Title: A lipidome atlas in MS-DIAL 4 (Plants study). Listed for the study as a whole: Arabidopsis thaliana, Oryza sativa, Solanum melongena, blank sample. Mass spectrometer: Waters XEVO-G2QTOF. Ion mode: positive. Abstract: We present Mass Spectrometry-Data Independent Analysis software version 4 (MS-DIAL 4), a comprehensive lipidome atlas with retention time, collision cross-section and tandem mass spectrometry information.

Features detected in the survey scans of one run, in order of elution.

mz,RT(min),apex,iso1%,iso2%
861.8179,9.92,5.3e2,-,-
714.5002,9.92,3.3e2,-,-
973.8850,9.94,2.0e3,97,47
964.8418,9.94,1.7e3,62,-
851.7588,9.94,1.3e3,-,-
551.5450,9.94,9.4e2,-,-
962.8480,9.94,9.2e2,-,-
849.8363,9.94,8.9e2,-,-
483.4891,9.94,8.6e2,-,-
947.8751,9.94,7.9e2,-,-
936.8765,9.94,7.4e2,-,-
125.1065,9.94,4.8e2,-,-
1002.8760,9.94,4.3e2,-,-
169.1325,9.94,4.1e2,-,-
893.5589,9.94,3.8e2,-,-
1015.8987,9.94,3.4e2,-,-
988.8976,9.96,1.6e3,-,-
1001.9123,9.96,1.4e3,67,42
296.2618,9.96,1.3e3,-,-
937.6843,9.96,1.1e3,-,-
970.8776,9.96,9.6e2,86,42
1029.9253,9.96,5.1e2,-,-
874.8466,9.96,5.0e2,-,-
198.1551,9.96,4.1e2,-,-
639.6842,9.99,2.5e3,-,-
999.7035,9.99,1.5e3,-,-
915.7993,9.99,1.4e3,-,-
449.3383,9.99,7.6e2,-,-
938.8641,9.99,7.0e2,-,-
916.8234,9.99,6.9e2,-,-
997.9088,9.99,5.3e2,-,-
697.6593,9.99,5.3e2,-,-
978.8969,9.99,4.9e2,-,-
783.6006,9.99,4.9e2,-,-
139.1235,9.99,3.8e2,-,-
1001.7041,10.02,1.9e3,65,-
397.3858,10.02,1.4e3,-,-
924.8607,10.02,4.6e2,-,-
980.8156,10.02,4.6e2,-,-
931.7574,10.02,4.2e2,93,-
979.8100,10.02,4.1e2,-,-
671.6480,10.02,3.7e2,-,-
808.7917,10.05,9.7e2,67,-
939.8593,10.05,8.6e2,-,-
1012.9239,10.05,6.8e2,91,-
958.7561,10.05,6.5e2,-,-
1055.9436,10.05,4.8e2,-,-
1074.9583,10.05,4.5e2,-,-
156.1411,10.05,3.1e2,-,-
875.8328,10.05,2.7e2,-,-
1025.9161,10.08,2.0e3,-,-
873.8217,10.08,1.4e3,-,-
703.7221,10.08,8.6e2,-,-
1075.9771,10.08,4.1e2,-,-
704.7190,10.09,1.3e3,-,-
1027.8807,10.09,4.2e2,-,-
207.1609,10.09,4.1e2,-,-
142.1266,10.09,3.7e2,-,-
940.8832,10.09,3.4e2,-,-
156.1132,10.09,3.3e2,-,-
118.0884,10.09,2.7e2,-,-
754.7420,10.11,1.1e3,61,-
858.7971,10.11,6.8e2,60,-
703.7076,10.11,5.6e2,-,-
894.5162,10.11,3.6e2,-,-
1055.9185,10.11,3.4e2,-,-
420.3210,10.11,3.1e2,-,-
1499.4189,10.11,3.0e2,-,-
228.2004,10.12,6.8e2,-,-
884.8072,10.12,5.6e2,-,-
893.5371,10.12,4.9e2,81,-
963.8714,10.12,4.5e2,-,-
128.1095,10.12,4.4e2,-,-
163.1329,10.12,3.5e2,-,-
195.1228,10.12,5.1e2,-,-
1014.9284,10.12,4.9e2,-,-
114.0917,10.12,4.4e2,-,-
393.2929,10.12,4.4e2,-,-
937.8641,10.12,3.4e2,-,-
674.6866,10.14,3.5e2,-,-
946.8873,10.15,4.3e2,-,-
205.0894,10.15,4.0e2,-,-
996.8819,10.15,3.9e2,-,-
714.4911,10.15,3.9e2,-,-
393.2851,10.15,2.7e2,-,-
731.7284,10.16,1.1e3,-,-
147.9284,10.16,1.1e3,-,-
193.1437,10.16,5.2e2,-,-
733.7515,10.16,3.9e2,-,-
103.1139,10.16,3.3e2,-,-
731.7439,10.18,8.0e2,-,-
824.8112,10.18,4.2e2,-,-
693.7179,10.18,4.1e2,-,-
1003.8746,10.18,3.2e2,-,-
169.1336,10.18,3.1e2,-,-
797.7688,10.19,1.8e3,-,-
914.8582,10.19,1.7e3,29,-
822.8035,10.19,1.5e3,-,-
929.8588,10.19,1.3e3,-,-
798.7929,10.19,5.4e2,-,-
1041.8594,10.19,4.3e2,-,-
948.8630,10.19,3.2e2,-,-
927.8629,10.20,2.5e3,-,-
929.9028,10.20,1.2e3,-,-
987.8975,10.20,9.4e2,-,-
873.8343,10.20,8.6e2,-,-
1002.8283,10.20,7.9e2,-,-
1042.8824,10.20,4.9e2,-,-
199.1719,10.20,4.9e2,-,-
956.8823,10.20,4.2e2,-,-
770.7770,10.20,3.9e2,-,-
158.1548,10.20,3.7e2,-,-
1041.9142,10.20,3.6e2,-,-
190.9593,10.21,1.4e3,-,-
690.5007,10.21,4.9e2,-,-
1015.8658,10.21,4.8e2,-,-
977.7019,10.21,4.7e2,-,-
917.8082,10.21,4.3e2,-,-
1102.9702,10.21,4.0e2,-,-
1013.9021,10.21,3.9e2,-,-
1061.0046,10.21,3.8e2,-,-
1149.8544,10.21,3.0e2,-,-
951.8631,10.22,2.2e3,70,-
959.8848,10.22,1.7e3,-,-
1001.7132,10.22,1.3e3,56,-
913.8472,10.22,1.2e3,-,-
999.7021,10.22,1.1e3,43,-
950.8687,10.22,1.0e3,-,-
251.1880,10.22,7.2e2,-,-
413.2667,10.22,3.8e2,-,-
916.7942,10.22,3.7e2,-,-
1027.9047,10.22,3.0e2,-,-
1026.9269,10.24,1.4e3,-,-
744.7615,10.24,7.0e2,-,-
449.3438,10.24,5.7e2,-,-
209.0793,10.24,3.1e2,-,-
207.1523,10.24,2.8e2,-,-
149.0229,10.25,1.2e3,-,-
1058.9962,10.25,9.0e2,84,-
537.4380,10.25,5.0e2,-,-
998.8977,10.25,2.7e2,-,-
228.1950,10.27,6.8e2,-,-
156.1356,10.27,4.0e2,-,-
894.5383,10.27,3.2e2,-,-
187.1285,10.27,2.9e2,-,-
876.8450,10.28,1.1e3,77,24
972.8874,10.28,9.7e2,57,-
171.1479,10.28,8.1e2,-,-
869.7410,10.28,3.6e2,-,-
418.2439,10.28,3.2e2,-,-
936.8731,10.29,8.9e2,90,46
279.1558,10.29,8.8e2,-,-
419.3120,10.29,6.0e2,-,-
870.7522,10.29,5.8e2,-,-
872.5561,10.29,5.3e2,-,-
999.9225,10.29,5.2e2,-,-
946.8975,10.29,5.2e2,-,-
863.8480,10.29,5.2e2,-,-
852.8323,10.29,4.5e2,-,-
338.3375,10.29,3.6e2,-,-
947.8880,10.29,3.2e2,-,-
551.5536,10.30,1.3e3,44,-
939.6895,10.30,1.0e3,-,-
937.6866,10.30,9.6e2,-,-
692.7223,10.30,8.7e2,-,-
862.8324,10.30,8.0e2,59,-
770.7435,10.30,6.9e2,-,-
904.8354,10.30,6.6e2,-,-
298.2763,10.30,5.7e2,-,-
371.3158,10.30,5.5e2,-,-
919.8620,10.30,3.8e2,-,-
171.1278,10.30,2.9e2,-,-
853.7717,10.31,2.2e3,-,-
972.9040,10.31,7.0e2,78,82
118.0866,10.31,5.4e2,-,-
716.7246,10.33,2.7e3,72,-
836.8206,10.35,2.6e3,57,23
1066.7594,10.35,2.2e3,-,-
1004.9178,10.35,1.6e3,74,36
796.7667,10.35,1.3e3,-,-
1093.9780,10.35,8.9e2,-,-
998.8157,10.35,7.5e2,30,-
990.8887,10.35,6.7e2,-,-
975.8845,10.35,5.5e2,-,-
1047.9378,10.35,3.5e2,-,-
983.8197,10.35,2.8e2,-,-
198.1568,10.35,2.8e2,-,-
982.8425,10.37,2.1e3,-,-
927.8623,10.37,1.6e3,-,-
954.8887,10.37,1.1e3,-,-
983.8685,10.37,8.9e2,-,-
929.8950,10.37,8.9e2,-,-
1092.9766,10.37,7.2e2,-,-
1050.9124,10.37,6.2e2,-,-
908.8519,10.37,6.2e2,-,-
1033.8958,10.37,5.8e2,-,-
963.8779,10.37,5.1e2,-,-
1003.8926,10.37,3.4e2,-,-
1065.7436,10.39,1.9e3,-,-
991.8929,10.39,6.7e2,-,-
